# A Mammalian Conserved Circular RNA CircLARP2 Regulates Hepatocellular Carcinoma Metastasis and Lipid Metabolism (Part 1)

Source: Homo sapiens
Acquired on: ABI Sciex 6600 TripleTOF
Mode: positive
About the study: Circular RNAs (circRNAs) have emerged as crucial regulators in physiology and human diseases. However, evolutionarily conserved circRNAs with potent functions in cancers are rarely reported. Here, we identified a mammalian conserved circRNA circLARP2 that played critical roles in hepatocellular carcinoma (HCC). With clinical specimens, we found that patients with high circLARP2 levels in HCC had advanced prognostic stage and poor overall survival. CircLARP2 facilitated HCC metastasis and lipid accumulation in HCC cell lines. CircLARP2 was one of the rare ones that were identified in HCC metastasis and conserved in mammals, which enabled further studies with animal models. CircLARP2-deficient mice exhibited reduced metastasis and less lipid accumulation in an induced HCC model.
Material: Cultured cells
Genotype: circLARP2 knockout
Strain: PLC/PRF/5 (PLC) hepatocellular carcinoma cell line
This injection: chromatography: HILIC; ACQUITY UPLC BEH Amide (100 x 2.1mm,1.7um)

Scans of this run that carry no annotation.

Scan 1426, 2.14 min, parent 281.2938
INTENSE [30-100%] at m/z 281.2977.
FAINT [0-10%] at m/z 59.9904,88.0221,109.0993,116.0523,136.0559,136.0658,148.0295,151.0280,265.0190.

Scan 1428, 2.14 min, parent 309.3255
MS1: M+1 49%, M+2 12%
INTENSE [30-100%] at m/z 309.3260.
FAINT [0-10%] at m/z 59.0494,91.0550,115.0177,128.0538,128.0602,146.0648,148.1116,160.1095,165.0835.

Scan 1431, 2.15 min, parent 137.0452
INTENSE [30-100%] at m/z 55.0257,94.0398,110.0333,119.0368.

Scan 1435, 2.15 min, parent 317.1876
INTENSE [30-100%] at m/z 79.0503,87.0230,175.1054,214.1692,256.2646.

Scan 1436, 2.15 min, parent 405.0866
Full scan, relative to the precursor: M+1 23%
INTENSE [30-100%] at m/z 405.0554,405.2110.

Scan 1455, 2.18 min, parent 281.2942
INTENSE [30-100%] at m/z 88.0220,97.0740,116.0477,122.0731,123.0766,136.0558,149.0124,149.0845,248.9878.

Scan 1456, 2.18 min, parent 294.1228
INTENSE [30-100%] at m/z 162.0784.

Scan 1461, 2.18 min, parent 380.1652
INTENSE [30-100%] at m/z 46.0660,89.0613,91.0523,114.0281,115.0161,160.0400,176.0661,202.0298,217.0639,335.0996.

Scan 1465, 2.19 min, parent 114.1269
INTENSE [30-100%] at m/z 44.0159,44.0504,59.0008,79.0528,87.0282,96.0825.

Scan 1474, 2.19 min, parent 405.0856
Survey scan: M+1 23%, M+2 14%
INTENSE [30-100%] at m/z 327.1042,405.0892.

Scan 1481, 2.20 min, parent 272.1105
INTENSE [30-100%] at m/z 43.0544,44.0476,57.0718,58.0665,62.0540,70.0622,141.0994,168.0031,230.1346,230.1559.

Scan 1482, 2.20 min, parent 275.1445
INTENSE [30-100%] at m/z 87.0138,108.0377,172.1170,213.2242,257.2642.

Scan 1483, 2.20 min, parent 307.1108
INTENSE [30-100%] at m/z 91.0510,189.0644.
MODERATE [10-30%] at m/z 69.0427,126.0391,130.0668,289.0955.

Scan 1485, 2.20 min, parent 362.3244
INTENSE [30-100%] at m/z 58.0655,74.0567,88.0682,88.0801,148.0859,256.2622,270.2788,270.2926,312.3186,314.3134.

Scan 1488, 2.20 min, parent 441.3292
INTENSE [30-100%] at m/z 102.0896,140.1362,245.2283,267.0105,441.3260.

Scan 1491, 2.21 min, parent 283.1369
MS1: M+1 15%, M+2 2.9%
INTENSE [30-100%] at m/z 150.0762,151.0729,151.1005.
FAINT [0-10%] at m/z 89.0561,107.0643,134.0668,134.0750,150.0917,266.9899,283.1367.

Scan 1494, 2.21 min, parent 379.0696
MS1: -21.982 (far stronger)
INTENSE [30-100%] at m/z 89.0640,177.1101,182.0171,203.9921,204.0102,204.0222,238.0225.

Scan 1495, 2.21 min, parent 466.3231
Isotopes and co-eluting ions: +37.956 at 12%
INTENSE [30-100%] at m/z 104.1043,184.0703,240.0931,294.3228.

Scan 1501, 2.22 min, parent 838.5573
INTENSE [30-100%] at m/z 184.0646,779.4666,779.5097,838.5507.
MODERATE [10-30%] at m/z 262.0374,678.4808,678.5064,780.5654,820.5163,835.9362.

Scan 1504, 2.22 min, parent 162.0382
INTENSE [30-100%] at m/z 69.0333,70.0669,134.0668.
MODERATE [10-30%] at m/z 41.0363,80.0454,81.0354,88.0762,89.0203,97.0201,97.0298.

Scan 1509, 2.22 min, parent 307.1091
INTENSE [30-100%] at m/z 91.0537,115.0237,160.0419,189.0683.
MODERATE [10-30%] at m/z 87.0217,91.0443,126.0328,126.0423,143.0574,143.0726.

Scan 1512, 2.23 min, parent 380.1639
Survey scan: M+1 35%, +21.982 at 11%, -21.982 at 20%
INTENSE [30-100%] at m/z 45.0351,46.0660,89.0534,133.0778,160.0419,176.0643.

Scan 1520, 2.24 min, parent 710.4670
INTENSE [30-100%] at m/z 184.0628,184.0875,667.4465,693.4230,710.4667.

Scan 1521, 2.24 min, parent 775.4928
INTENSE [30-100%] at m/z 184.0723.
MODERATE [10-30%] at m/z 185.0746,385.2741,386.2704,390.2660,391.2771,775.4858.
FAINT [0-10%] at m/z 186.0815,386.2428,634.5250.

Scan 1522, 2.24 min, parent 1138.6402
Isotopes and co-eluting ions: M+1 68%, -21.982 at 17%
INTENSE [30-100%] at m/z 1138.6528.
MODERATE [10-30%] at m/z 775.6110,782.5927.
FAINT [0-10%] at m/z 725.5167,754.5564.

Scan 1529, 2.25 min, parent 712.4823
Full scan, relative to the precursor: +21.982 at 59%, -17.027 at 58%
INTENSE [30-100%] at m/z 164.0110,184.0704,571.4785,653.4744,669.4338.
MODERATE [10-30%] at m/z 349.2686,571.4315,653.4134,653.4313,669.4666.

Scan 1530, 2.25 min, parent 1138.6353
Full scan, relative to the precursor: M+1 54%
INTENSE [30-100%] at m/z 712.5245.

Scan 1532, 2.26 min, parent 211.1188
INTENSE [30-100%] at m/z 81.0467,122.0731.
MODERATE [10-30%] at m/z 124.0873,139.1017,165.1177,169.0793.
FAINT [0-10%] at m/z 55.0538,59.0569,59.0677,81.0733.

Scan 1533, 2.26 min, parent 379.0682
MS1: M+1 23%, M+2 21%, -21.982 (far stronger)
INTENSE [30-100%] at m/z 89.0653,133.0858,204.0000,238.0310.
MODERATE [10-30%] at m/z 45.0342,62.9795,89.0560,177.1099,264.0086.

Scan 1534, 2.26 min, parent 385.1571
INTENSE [30-100%] at m/z 67.0558,79.0553,81.0720,91.0523,95.0851,95.0919,105.0656,117.0717,121.0969,129.0655.

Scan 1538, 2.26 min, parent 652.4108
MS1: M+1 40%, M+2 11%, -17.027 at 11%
INTENSE [30-100%] at m/z 89.0573,133.0793,177.1062,177.1211,635.3777,652.4182.
MODERATE [10-30%] at m/z 45.0342,265.1606,309.1922,353.2107.

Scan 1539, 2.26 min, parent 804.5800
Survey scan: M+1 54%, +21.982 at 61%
INTENSE [30-100%] at m/z 184.0721,804.5895.
FAINT [0-10%] at m/z 179.9827,385.2958,390.2656,420.3269,635.3777,663.5526,745.4083,745.4658.

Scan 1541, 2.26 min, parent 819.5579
INTENSE [30-100%] at m/z 184.0721.
MODERATE [10-30%] at m/z 185.0859.
FAINT [0-10%] at m/z 86.0921,104.1056,124.9952,678.5352,812.5731,812.6092,817.0657,817.0938.

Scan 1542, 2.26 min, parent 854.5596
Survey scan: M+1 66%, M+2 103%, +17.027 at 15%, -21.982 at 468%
INTENSE [30-100%] at m/z 854.5484.
MODERATE [10-30%] at m/z 184.0740,795.4558,795.5073,819.5981.
FAINT [0-10%] at m/z 86.0960,184.0836,671.4854,769.5133,769.5757.

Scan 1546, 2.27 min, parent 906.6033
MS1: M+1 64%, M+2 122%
INTENSE [30-100%] at m/z 906.6000.
MODERATE [10-30%] at m/z 184.0702,355.0591,429.0696,629.5009,629.5643,760.6087,761.5895,761.6283,782.6156.

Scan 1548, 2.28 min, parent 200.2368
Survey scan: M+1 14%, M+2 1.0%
INTENSE [30-100%] at m/z 41.0381,43.0516,56.8946,57.0686,71.0869.

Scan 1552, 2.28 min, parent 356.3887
INTENSE [30-100%] at m/z 69.0718,97.1003,188.0880,242.2490,256.2666,262.0077.

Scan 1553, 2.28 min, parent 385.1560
INTENSE [30-100%] at m/z 67.0535,69.0660,79.0540,81.0720,91.0482,93.0706,95.0851,105.0728,107.0816,119.0812.

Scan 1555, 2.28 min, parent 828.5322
INTENSE [30-100%] at m/z 828.5374.
MODERATE [10-30%] at m/z 769.4510,769.4861.
FAINT [0-10%] at m/z 86.0908,133.0842,184.0626,184.0741,438.2905,645.4736,769.4121.

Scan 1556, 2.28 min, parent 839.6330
INTENSE [30-100%] at m/z 184.0607,184.0779,754.5596,780.4747,780.5257,780.5414,828.4929,828.5414,828.5616,836.9883.

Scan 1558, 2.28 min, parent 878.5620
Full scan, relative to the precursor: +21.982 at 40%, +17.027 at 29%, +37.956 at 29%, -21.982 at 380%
INTENSE [30-100%] at m/z 878.5734.
MODERATE [10-30%] at m/z 184.0760,695.5148,820.6003,844.5017,844.5425,844.6078,844.6283,844.6650,875.8099.

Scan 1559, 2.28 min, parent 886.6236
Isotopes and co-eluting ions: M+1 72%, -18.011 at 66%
INTENSE [30-100%] at m/z 184.0588,827.4941,827.5225,828.5616.

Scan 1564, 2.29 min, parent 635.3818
INTENSE [30-100%] at m/z 79.0515,87.0400,89.0521,89.0627,91.0576,95.0782,109.0933,133.0842,177.1156,184.0721.

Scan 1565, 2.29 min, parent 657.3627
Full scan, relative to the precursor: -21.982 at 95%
INTENSE [30-100%] at m/z 655.3288.

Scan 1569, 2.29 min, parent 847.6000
INTENSE [30-100%] at m/z 184.0702.
MODERATE [10-30%] at m/z 788.5038,840.5819,840.6308,840.6715.
FAINT [0-10%] at m/z 185.0687,781.5272,788.5709.

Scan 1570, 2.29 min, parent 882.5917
INTENSE [30-100%] at m/z 184.0760,823.5254,823.5455,847.6204,847.6531.

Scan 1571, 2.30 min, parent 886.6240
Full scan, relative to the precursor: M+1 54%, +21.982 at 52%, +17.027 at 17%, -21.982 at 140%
INTENSE [30-100%] at m/z 184.0664,184.0798,339.2746,626.4971,827.5144,882.5347,882.5556,882.6224.

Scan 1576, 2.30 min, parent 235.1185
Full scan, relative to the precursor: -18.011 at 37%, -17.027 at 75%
INTENSE [30-100%] at m/z 70.0622,110.0701,162.0999.
MODERATE [10-30%] at m/z 57.0654,82.0480,82.0582,86.0960,93.0462,115.1337,217.1137.

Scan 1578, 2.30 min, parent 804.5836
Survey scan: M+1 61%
INTENSE [30-100%] at m/z 184.0722,804.5818.
FAINT [0-10%] at m/z 60.0797,240.2628,258.2727,550.3491,663.5166,745.4162,745.4507,745.4929.

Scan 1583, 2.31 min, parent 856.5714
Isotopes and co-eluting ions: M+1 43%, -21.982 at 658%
INTENSE [30-100%] at m/z 184.0741,797.4826,797.5382,854.5898.
MODERATE [10-30%] at m/z 673.4570,673.4825,673.5336,795.4680,797.5580,853.9326.

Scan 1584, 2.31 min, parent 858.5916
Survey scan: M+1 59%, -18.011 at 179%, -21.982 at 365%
INTENSE [30-100%] at m/z 858.5833.
MODERATE [10-30%] at m/z 184.0855,799.4958,799.5554.
FAINT [0-10%] at m/z 185.0649,675.5153,797.4866,855.9377,856.5586,856.5833.

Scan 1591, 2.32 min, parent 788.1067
INTENSE [30-100%] at m/z 184.0722.
FAINT [0-10%] at m/z 86.0934,125.0110,185.0821,186.0699,186.0833,385.2711,647.4888,729.4731,729.5301.

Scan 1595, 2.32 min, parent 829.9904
INTENSE [30-100%] at m/z 818.5930,818.6413.
MODERATE [10-30%] at m/z 184.0550,184.0760,770.4611,770.4924,770.5275,771.4756,818.5408,818.5568.

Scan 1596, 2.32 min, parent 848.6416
INTENSE [30-100%] at m/z 184.0703,848.6477.
FAINT [0-10%] at m/z 86.0934,789.4631,789.5065,789.5381,790.5414,790.5848,829.5329,830.5410.

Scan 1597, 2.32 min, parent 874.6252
INTENSE [30-100%] at m/z 184.0627,599.5247,814.4812,815.5042,816.5840,848.4963,848.6068,848.6887.

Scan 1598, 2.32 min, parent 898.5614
INTENSE [30-100%] at m/z 898.5538.
MODERATE [10-30%] at m/z 813.5431,839.4742,839.5720.

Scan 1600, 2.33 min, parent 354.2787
INTENSE [30-100%] at m/z 101.0643,162.0355,176.0681.

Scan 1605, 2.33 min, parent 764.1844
INTENSE [30-100%] at m/z 184.0741.
MODERATE [10-30%] at m/z 623.4973.
FAINT [0-10%] at m/z 86.0947,124.9985,185.0688,185.0936,186.0680,293.2389,339.2852,387.2901.

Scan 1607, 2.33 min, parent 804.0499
INTENSE [30-100%] at m/z 184.0703,766.5735.
MODERATE [10-30%] at m/z 745.4548.
FAINT [0-10%] at m/z 86.0973,185.0745,620.4553,621.4428,621.5023,625.4883,625.5200.

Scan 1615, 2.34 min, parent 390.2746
INTENSE [30-100%] at m/z 292.2916,390.2797.
MODERATE [10-30%] at m/z 84.0830,95.0838,109.0993.
FAINT [0-10%] at m/z 58.0655,124.1061.

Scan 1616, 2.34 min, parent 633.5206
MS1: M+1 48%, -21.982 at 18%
INTENSE [30-100%] at m/z 69.0322,79.0503,95.0824,105.0729,109.0978,133.0972,135.1183,159.1206,305.2933,633.5198.

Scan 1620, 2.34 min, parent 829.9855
INTENSE [30-100%] at m/z 184.0665,770.4652,794.6163.
MODERATE [10-30%] at m/z 646.4632,646.4882,646.5239,653.5496,770.4262,771.4563,771.4953.

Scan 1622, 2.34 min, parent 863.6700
INTENSE [30-100%] at m/z 184.0684,834.5959.
MODERATE [10-30%] at m/z 185.0783.
FAINT [0-10%] at m/z 86.0960,124.9985,705.4862,775.5325,781.5629,804.5023,805.5668.

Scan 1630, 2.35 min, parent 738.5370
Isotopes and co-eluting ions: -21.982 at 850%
INTENSE [30-100%] at m/z 184.0664,361.2582,361.2795,378.2643,378.2970,390.2657,597.4722,597.4894,679.4288,679.4801.

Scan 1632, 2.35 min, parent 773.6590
INTENSE [30-100%] at m/z 184.0741.
MODERATE [10-30%] at m/z 185.0783,770.5859.
FAINT [0-10%] at m/z 124.9968,186.0833,385.2821,386.2729,389.2697,632.5403,730.4944.

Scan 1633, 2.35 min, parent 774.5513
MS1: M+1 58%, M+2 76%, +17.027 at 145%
INTENSE [30-100%] at m/z 184.0722,385.2711,390.2796.
FAINT [0-10%] at m/z 44.0485,185.0706,186.0756,198.0886,633.5125,756.5180,756.5412.

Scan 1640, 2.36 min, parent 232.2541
INTENSE [30-100%] at m/z 161.0817.
MODERATE [10-30%] at m/z 160.0738.
FAINT [0-10%] at m/z 71.0869,72.0892,118.0682,119.0429,132.0842,133.0469,133.0809,146.0511.

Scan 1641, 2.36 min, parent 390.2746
INTENSE [30-100%] at m/z 292.2987.
MODERATE [10-30%] at m/z 81.0721.
FAINT [0-10%] at m/z 69.0672,84.0765,93.0611,112.1185,124.1092,135.1134,222.2141.

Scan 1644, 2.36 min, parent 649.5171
INTENSE [30-100%] at m/z 67.0512,69.0730,81.0683,95.0865,105.0700,107.0816,129.0719,161.1281,199.1441,339.2824.

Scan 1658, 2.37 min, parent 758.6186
INTENSE [30-100%] at m/z 184.0741.
FAINT [0-10%] at m/z 86.0960,124.9968,744.5838.

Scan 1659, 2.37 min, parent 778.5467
INTENSE [30-100%] at m/z 184.0741,758.5601,778.5562.
MODERATE [10-30%] at m/z 387.2982,637.5439.
FAINT [0-10%] at m/z 388.2917,392.3004,415.3234,637.4942,637.5652.

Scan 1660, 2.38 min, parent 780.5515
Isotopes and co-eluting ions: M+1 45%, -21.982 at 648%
INTENSE [30-100%] at m/z 184.0741,780.5611.
FAINT [0-10%] at m/z 86.0960,124.9968,597.4894,639.5288,721.4604,721.4793,778.1249,778.5444.

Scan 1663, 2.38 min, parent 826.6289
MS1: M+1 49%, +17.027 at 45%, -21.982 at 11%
INTENSE [30-100%] at m/z 184.0664,767.4956,826.6294.
MODERATE [10-30%] at m/z 86.0986,767.4372,767.4606,824.5460,824.5863,824.6671.
FAINT [0-10%] at m/z 185.0782.

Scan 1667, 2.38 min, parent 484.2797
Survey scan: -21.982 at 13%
INTENSE [30-100%] at m/z 44.0504.

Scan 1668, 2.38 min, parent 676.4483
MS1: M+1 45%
INTENSE [30-100%] at m/z 184.0722,676.4395.

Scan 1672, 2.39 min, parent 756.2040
INTENSE [30-100%] at m/z 184.0703.
FAINT [0-10%] at m/z 86.1012,185.0744,361.2635,364.2450,364.2799,572.4796,615.5365,697.4543,754.2046.

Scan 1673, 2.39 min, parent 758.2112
INTENSE [30-100%] at m/z 184.0722.
FAINT [0-10%] at m/z 86.0986.

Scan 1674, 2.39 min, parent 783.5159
INTENSE [30-100%] at m/z 184.0741.
MODERATE [10-30%] at m/z 185.0802,724.5172,758.5717.
FAINT [0-10%] at m/z 86.0986,125.0016,600.4918,723.4849,723.5114,781.1383.

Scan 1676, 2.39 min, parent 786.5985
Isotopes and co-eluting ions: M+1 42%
INTENSE [30-100%] at m/z 184.0722,786.5952.

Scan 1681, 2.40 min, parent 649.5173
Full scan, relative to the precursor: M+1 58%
INTENSE [30-100%] at m/z 649.5222.
FAINT [0-10%] at m/z 67.0513,81.0696,91.0497,93.0721,109.0994,119.0860,145.0968,145.1069,265.2548.

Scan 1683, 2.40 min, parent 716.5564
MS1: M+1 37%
INTENSE [30-100%] at m/z 184.0705,716.5593.
FAINT [0-10%] at m/z 86.0987,476.3114,575.5036.

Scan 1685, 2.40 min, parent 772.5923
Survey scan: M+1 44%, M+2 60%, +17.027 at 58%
INTENSE [30-100%] at m/z 184.0724,772.5815.

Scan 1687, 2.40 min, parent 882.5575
INTENSE [30-100%] at m/z 184.0781,536.3016,654.5853,795.5839,795.6038,795.6315,882.5485.
MODERATE [10-30%] at m/z 410.1823,452.1882,480.2512.

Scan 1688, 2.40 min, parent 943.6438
INTENSE [30-100%] at m/z 760.5402,760.5944,774.5944.

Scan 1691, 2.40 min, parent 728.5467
INTENSE [30-100%] at m/z 184.0724,339.2906.
MODERATE [10-30%] at m/z 390.2829,587.5366.
FAINT [0-10%] at m/z 265.2548,337.2696,364.2616,364.3045,365.2895,650.5218.

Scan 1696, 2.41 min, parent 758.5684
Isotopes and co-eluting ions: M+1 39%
INTENSE [30-100%] at m/z 184.0743,758.5650.

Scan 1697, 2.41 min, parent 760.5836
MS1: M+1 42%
INTENSE [30-100%] at m/z 184.0743,760.5867.

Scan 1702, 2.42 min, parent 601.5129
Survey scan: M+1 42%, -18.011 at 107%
INTENSE [30-100%] at m/z 339.2829,601.5089.
MODERATE [10-30%] at m/z 81.0696,95.0852,97.0949,109.0920,121.0940,263.2447,314.2789,315.2762.

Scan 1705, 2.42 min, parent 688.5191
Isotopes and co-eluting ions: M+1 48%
INTENSE [30-100%] at m/z 184.0686,688.5255.
MODERATE [10-30%] at m/z 364.2616,503.2971,547.4724,650.4465.
FAINT [0-10%] at m/z 177.1140,325.2570,325.2747,364.2831.

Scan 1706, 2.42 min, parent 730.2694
INTENSE [30-100%] at m/z 184.0724.

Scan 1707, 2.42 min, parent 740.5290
INTENSE [30-100%] at m/z 599.4944.
MODERATE [10-30%] at m/z 184.0705,313.2807,681.4495,681.4751,723.4330,730.5599.
FAINT [0-10%] at m/z 133.0827,177.1140,681.5154.

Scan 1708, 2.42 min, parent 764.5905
INTENSE [30-100%] at m/z 184.0705,623.4979,764.5836.
FAINT [0-10%] at m/z 185.0728,186.0797,186.0912,187.0778,387.2932,599.4807,705.4832.

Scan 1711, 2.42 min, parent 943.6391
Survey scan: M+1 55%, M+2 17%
INTENSE [30-100%] at m/z 798.5237,943.6346.
MODERATE [10-30%] at m/z 739.4517,760.5634,798.5713,798.6150.
FAINT [0-10%] at m/z 184.0667,657.5511,739.4059,739.4326.

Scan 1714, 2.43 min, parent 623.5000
INTENSE [30-100%] at m/z 623.4979.
FAINT [0-10%] at m/z 57.0718,67.0525,71.0834,83.0823,85.0989,93.0667,95.0852,109.1067,339.2829.

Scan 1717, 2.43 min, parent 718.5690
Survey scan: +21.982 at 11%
INTENSE [30-100%] at m/z 184.0724,718.5656.
FAINT [0-10%] at m/z 577.5111.

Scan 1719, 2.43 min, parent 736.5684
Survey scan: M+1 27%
INTENSE [30-100%] at m/z 184.0724,732.5515,736.5657.
MODERATE [10-30%] at m/z 185.0728,186.0797.
FAINT [0-10%] at m/z 124.9986,187.0855,359.2636,595.4482,595.4756.

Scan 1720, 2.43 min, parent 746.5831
INTENSE [30-100%] at m/z 184.0743,746.5762.

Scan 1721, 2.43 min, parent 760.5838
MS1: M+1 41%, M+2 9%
INTENSE [30-100%] at m/z 184.0724,760.5867.

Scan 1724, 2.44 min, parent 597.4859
INTENSE [30-100%] at m/z 184.0705,311.2470,597.4799.
MODERATE [10-30%] at m/z 95.0838,97.1032,131.0834,187.1412,293.2777,313.2682.

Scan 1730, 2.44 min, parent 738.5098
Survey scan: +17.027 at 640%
INTENSE [30-100%] at m/z 597.4592,597.4970,730.5333.
MODERATE [10-30%] at m/z 184.0724,679.4406,679.4699.
FAINT [0-10%] at m/z 313.2682,313.2782,361.2640,378.2838.

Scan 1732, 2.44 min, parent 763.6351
INTENSE [30-100%] at m/z 184.0743,185.0747,754.5298.
MODERATE [10-30%] at m/z 186.0720.
FAINT [0-10%] at m/z 86.0961,125.0080,187.0778,622.4596,622.4911,754.5645.

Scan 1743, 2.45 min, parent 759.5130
INTENSE [30-100%] at m/z 184.0743.
MODERATE [10-30%] at m/z 185.0785.

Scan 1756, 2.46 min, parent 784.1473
INTENSE [30-100%] at m/z 184.0743.
MODERATE [10-30%] at m/z 724.4726,724.5256,725.4828.
FAINT [0-10%] at m/z 133.0860,185.0785,578.5414,600.4890,600.5096,725.5245.

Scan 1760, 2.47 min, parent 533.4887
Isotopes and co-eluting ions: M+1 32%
INTENSE [30-100%] at m/z 57.0655,69.0299,85.1028,95.0838,97.0977,111.1105,113.0908,121.1002,135.1151,279.2629.

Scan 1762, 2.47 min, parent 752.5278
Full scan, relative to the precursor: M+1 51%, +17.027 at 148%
INTENSE [30-100%] at m/z 184.0819,361.2693,361.2879,389.2840,389.3007,392.2897,569.4649,611.5448,693.4455.
MODERATE [10-30%] at m/z 363.2940.

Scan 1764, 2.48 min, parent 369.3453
INTENSE [30-100%] at m/z 83.0489,100.0792,162.0391,204.0242,310.2880,369.3451.
MODERATE [10-30%] at m/z 83.0541,100.0694,160.0383,175.0868.

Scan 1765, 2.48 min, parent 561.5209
INTENSE [30-100%] at m/z 67.0547,69.0684,83.0861,85.0963,95.0796,97.1004,104.1100,109.0978,135.1216,279.2674.

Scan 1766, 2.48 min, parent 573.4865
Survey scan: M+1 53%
INTENSE [30-100%] at m/z 81.0658,121.1001,135.1118,184.0703,184.0779,185.0726,185.0936.

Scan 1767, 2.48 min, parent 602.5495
INTENSE [30-100%] at m/z 67.0570,81.0645,81.0733,95.0824,97.1045,109.0963,111.1105,123.1172,264.2188,265.2546.

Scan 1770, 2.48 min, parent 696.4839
INTENSE [30-100%] at m/z 133.0907,177.1044,184.0665,572.4764,653.4706,679.3924,679.4364,696.4752.
MODERATE [10-30%] at m/z 89.0547,164.0019.

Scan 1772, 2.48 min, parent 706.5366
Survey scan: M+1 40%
INTENSE [30-100%] at m/z 184.0722,706.5391.

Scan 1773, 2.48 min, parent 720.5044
INTENSE [30-100%] at m/z 184.0703.
MODERATE [10-30%] at m/z 706.5391.
FAINT [0-10%] at m/z 86.0999,124.9985,185.0764,186.0738,577.5139,578.5309,579.4945,579.5521.

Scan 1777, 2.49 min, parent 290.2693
INTENSE [30-100%] at m/z 290.2698.

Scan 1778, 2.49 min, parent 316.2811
INTENSE [30-100%] at m/z 58.0655,60.0470,71.0822,87.0387,116.1022,130.0781,158.0765,256.1138,256.2600,272.1116.

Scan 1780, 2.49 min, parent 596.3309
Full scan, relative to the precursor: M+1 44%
INTENSE [30-100%] at m/z 184.0703.
MODERATE [10-30%] at m/z 549.4562,549.4859.

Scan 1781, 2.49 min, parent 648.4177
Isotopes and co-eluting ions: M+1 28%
INTENSE [30-100%] at m/z 184.0646,184.0818.

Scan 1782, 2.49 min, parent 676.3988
INTENSE [30-100%] at m/z 184.0741.
FAINT [0-10%] at m/z 185.0764,311.2591,312.2664,313.2381,313.2655,364.2586,535.4618,535.4780,535.5138.

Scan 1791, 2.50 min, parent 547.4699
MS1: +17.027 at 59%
INTENSE [30-100%] at m/z 547.4621.
MODERATE [10-30%] at m/z 67.0513,69.0684,81.0645,83.0810,104.1043,109.0934,121.0955,137.1267,237.2210.
